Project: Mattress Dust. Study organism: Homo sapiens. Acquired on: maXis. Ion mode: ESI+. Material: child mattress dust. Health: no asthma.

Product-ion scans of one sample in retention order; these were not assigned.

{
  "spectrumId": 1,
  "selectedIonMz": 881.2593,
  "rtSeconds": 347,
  "peak_list": [[881.258, 100]]
}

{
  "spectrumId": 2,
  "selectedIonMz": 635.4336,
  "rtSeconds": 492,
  "peak_list": [[633.336, 11], [635.433, 100]]
}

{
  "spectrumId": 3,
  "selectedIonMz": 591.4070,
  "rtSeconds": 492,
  "peak_list": [[589.304, 3], [591.407, 100]]
}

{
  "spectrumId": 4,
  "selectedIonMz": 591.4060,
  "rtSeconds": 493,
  "peak_list": [[589.316, 19], [591.408, 100]]
}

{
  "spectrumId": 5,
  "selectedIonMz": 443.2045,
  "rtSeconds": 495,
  "peak_list": [[142.938, 23], [339.239, 2], [363.249, 6], [419.171, 3], [443.203, 100]]
}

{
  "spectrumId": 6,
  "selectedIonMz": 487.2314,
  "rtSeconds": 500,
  "peak_list": [[142.938, 12], [365.144, 5], [366.149, 3], [367.281, 8], [368.286, 3], [383.156, 11], [401.165, 16], [402.170, 4], [407.273, 5], [419.175, 26], [420.178, 5], [421.169, 3], [437.187, 13], [438.191, 3], [485.290, 9], [487.231, 100]]
}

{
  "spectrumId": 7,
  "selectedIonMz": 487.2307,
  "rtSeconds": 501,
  "peak_list": [[142.938, 12], [365.145, 12], [366.148, 4], [367.278, 5], [383.157, 23], [384.161, 5], [401.165, 20], [402.164, 4], [407.274, 5], [419.177, 38], [420.178, 8], [437.187, 16], [485.291, 8], [487.231, 100]]
}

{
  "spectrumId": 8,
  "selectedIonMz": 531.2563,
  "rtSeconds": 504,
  "peak_list": [[142.939, 4], [411.308, 12], [451.301, 3], [529.316, 7], [531.257, 100]]
}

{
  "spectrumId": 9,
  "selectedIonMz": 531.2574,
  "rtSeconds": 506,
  "peak_list": [[411.307, 12], [451.299, 5], [529.327, 4], [531.255, 100]]
}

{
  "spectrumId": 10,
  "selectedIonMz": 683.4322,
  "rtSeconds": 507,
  "peak_list": [[371.162, 5], [683.433, 100]]
}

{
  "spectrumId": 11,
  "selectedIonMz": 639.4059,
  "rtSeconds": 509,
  "peak_list": [[553.298, 2], [639.406, 100]]
}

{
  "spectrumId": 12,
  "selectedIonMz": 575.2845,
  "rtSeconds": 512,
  "peak_list": [[142.939, 2], [265.103, 2], [455.334, 10], [456.340, 2], [495.327, 3], [575.284, 100]]
}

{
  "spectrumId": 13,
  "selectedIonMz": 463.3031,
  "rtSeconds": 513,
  "peak_list": [[385.287, 4], [463.303, 100]]
}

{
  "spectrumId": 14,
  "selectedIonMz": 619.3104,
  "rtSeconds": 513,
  "peak_list": [[142.939, 1], [239.088, 1], [499.362, 6], [500.367, 2], [501.366, 1], [539.352, 2], [619.310, 100]]
}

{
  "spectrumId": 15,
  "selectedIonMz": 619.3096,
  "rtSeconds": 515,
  "peak_list": [[133.086, 2], [265.100, 1], [499.359, 6], [500.366, 3], [539.347, 2], [619.309, 100]]
}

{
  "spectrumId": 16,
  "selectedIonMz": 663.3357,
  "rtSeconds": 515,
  "peak_list": [[543.386, 4], [544.393, 1], [546.386, 1], [561.398, 1], [563.397, 1], [661.447, 1], [663.336, 100]]
}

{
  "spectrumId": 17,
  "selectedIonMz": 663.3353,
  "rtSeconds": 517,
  "peak_list": [[543.379, 4], [563.401, 2], [663.336, 100]]
}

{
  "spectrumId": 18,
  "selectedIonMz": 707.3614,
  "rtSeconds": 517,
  "peak_list": [[587.411, 3], [588.414, 1], [605.426, 1], [607.435, 2], [707.361, 100]]
}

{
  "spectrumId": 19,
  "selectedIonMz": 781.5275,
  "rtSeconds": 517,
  "peak_list": [[781.530, 100]]
}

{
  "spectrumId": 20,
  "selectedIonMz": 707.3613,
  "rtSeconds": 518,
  "peak_list": [[587.411, 5], [588.416, 2], [606.420, 2], [707.362, 100]]
}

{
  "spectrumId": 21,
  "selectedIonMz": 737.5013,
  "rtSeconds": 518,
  "peak_list": [[737.502, 100]]
}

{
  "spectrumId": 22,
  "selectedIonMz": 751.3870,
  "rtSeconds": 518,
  "peak_list": [[631.437, 2], [650.459, 3], [651.456, 5], [751.387, 100]]
}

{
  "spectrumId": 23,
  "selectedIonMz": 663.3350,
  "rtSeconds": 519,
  "peak_list": [[184.073, 16], [543.388, 5], [663.336, 100]]
}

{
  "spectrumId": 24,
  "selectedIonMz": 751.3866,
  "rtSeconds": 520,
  "peak_list": [[651.458, 4], [751.388, 100]]
}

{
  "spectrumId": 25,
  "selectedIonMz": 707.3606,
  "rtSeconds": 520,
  "peak_list": [[184.070, 4], [380.344, 6], [587.421, 3], [588.407, 3], [707.360, 100]]
}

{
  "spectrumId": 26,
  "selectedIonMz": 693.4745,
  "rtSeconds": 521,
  "peak_list": [[371.163, 2], [693.475, 100]]
}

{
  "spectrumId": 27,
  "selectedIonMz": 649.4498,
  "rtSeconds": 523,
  "peak_list": [[649.450, 100]]
}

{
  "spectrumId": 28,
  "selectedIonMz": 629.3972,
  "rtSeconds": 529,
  "peak_list": [[133.085, 6], [144.077, 10], [629.397, 100]]
}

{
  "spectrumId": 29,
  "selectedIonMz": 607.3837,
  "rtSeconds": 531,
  "peak_list": [[133.086, 4], [144.077, 6], [177.114, 4], [605.422, 32], [607.383, 100]]
}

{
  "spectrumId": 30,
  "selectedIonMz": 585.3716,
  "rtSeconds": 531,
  "peak_list": [[133.085, 4], [144.077, 2], [177.114, 3], [188.104, 2], [333.188, 3], [377.212, 2], [419.234, 3], [582.860, 3], [583.356, 3], [585.370, 100]]
}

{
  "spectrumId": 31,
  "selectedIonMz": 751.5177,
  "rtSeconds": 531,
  "peak_list": [[385.176, 5], [386.185, 5], [751.516, 100]]
}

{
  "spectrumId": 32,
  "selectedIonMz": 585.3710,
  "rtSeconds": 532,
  "peak_list": [[166.088, 4], [333.186, 3], [585.370, 100]]
}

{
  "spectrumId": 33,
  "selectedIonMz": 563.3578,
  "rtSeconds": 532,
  "peak_list": [[133.086, 2], [144.078, 3], [177.111, 3], [289.162, 2], [333.187, 2], [377.215, 1], [561.396, 14], [563.358, 100]]
}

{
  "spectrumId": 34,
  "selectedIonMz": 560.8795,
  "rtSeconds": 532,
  "peak_list": [[133.087, 100], [144.077, 77], [166.088, 40], [177.109, 61], [333.188, 50], [377.216, 41]]
}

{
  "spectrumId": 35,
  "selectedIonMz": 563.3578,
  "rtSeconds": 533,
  "peak_list": [[134.087, 2], [144.077, 3], [166.091, 3], [177.112, 3], [289.163, 2], [333.187, 2], [377.212, 2], [561.394, 13], [563.357, 100]]
}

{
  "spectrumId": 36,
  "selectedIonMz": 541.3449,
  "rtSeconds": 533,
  "peak_list": [[133.087, 4], [144.081, 3], [166.089, 3], [177.114, 4], [188.104, 1], [289.160, 2], [333.190, 2], [377.217, 1], [538.343, 2], [538.841, 3], [539.337, 2], [541.345, 100]]
}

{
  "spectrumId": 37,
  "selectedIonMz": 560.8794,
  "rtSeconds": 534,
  "peak_list": [[133.086, 100], [144.076, 72], [177.112, 64], [289.161, 43]]
}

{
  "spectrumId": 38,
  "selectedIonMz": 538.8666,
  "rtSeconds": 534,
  "peak_list": [[133.086, 100], [144.077, 83], [166.089, 37], [177.111, 87], [188.102, 43], [210.114, 28], [221.137, 30], [289.162, 43], [333.190, 59], [375.206, 24], [376.203, 23], [377.213, 43], [419.221, 24], [525.284, 46]]
}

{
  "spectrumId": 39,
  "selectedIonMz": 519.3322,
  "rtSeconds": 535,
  "peak_list": [[133.086, 5], [144.075, 3], [177.113, 3], [188.101, 1], [260.100, 2], [274.125, 1], [289.159, 1], [333.189, 3], [377.213, 2], [421.240, 1], [474.184, 2], [516.326, 2], [516.825, 2], [517.368, 7], [519.332, 100]]
}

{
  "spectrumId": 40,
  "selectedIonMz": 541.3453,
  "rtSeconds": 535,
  "peak_list": [[133.084, 2], [166.088, 2], [177.114, 5], [289.162, 2], [333.185, 3], [541.344, 100]]
}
